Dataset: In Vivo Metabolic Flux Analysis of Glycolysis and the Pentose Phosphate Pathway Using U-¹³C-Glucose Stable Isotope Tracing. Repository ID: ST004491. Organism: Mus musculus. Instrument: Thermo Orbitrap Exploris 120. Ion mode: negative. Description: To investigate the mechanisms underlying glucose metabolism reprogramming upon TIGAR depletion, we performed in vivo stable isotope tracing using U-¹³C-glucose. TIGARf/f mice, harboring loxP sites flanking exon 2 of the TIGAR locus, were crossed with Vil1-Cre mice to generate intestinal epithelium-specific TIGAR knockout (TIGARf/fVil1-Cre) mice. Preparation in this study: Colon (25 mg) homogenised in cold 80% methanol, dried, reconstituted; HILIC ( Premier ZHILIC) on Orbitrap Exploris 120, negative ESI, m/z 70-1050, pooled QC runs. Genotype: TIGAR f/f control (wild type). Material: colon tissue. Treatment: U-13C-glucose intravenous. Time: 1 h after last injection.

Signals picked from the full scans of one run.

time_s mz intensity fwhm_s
305 715.101 1.9e6 3
305 318.077 2.2e6 3
306 194.906 3.8e6 2
306 116.929 2.1e6 3
308 196.895 1.4e7 1
308 110.985 1.2e7 1
308 288.888 2.5e6 7
308 78.959 2.5e7 2
308 78.959 2.7e7 1
308 110.985 1.7e7 2
308 190.952 2.2e6 1
309 196.895 1.5e7 1
309 264.934 9.3e6 3
309 210.911 6.2e6 2
309 282.945 5.7e6 3
309 376.927 3.1e6 2
309 78.959 3.3e7 1
309 110.985 2.1e7 2
309 540.054 1.3e7 3
309 774.094 1.0e7 2
309 662.102 5.4e6 3
309 796.076 2.0e6 3
309 146.046 9.9e6 1
309 147.049 2.0e6 1
309 190.952 1.8e6 2
309 78.959 2.3e7 2
309 196.895 1.7e7 2
309 178.884 4.8e6 4
309 197.895 2.0e6 4
310 363.038 2.3e6 3
310 133.014 1.7e6 8
310 146.046 6.9e7 2
310 147.049 1.4e7 2
310 102.056 1.1e7 2
310 148.053 6.4e6 2
310 129.039 3.2e6 2
310 100.934 2.0e6 1
310 130.042 1.6e6 2
311 128.035 1.7e7 2
311 183.971 2.8e6 2
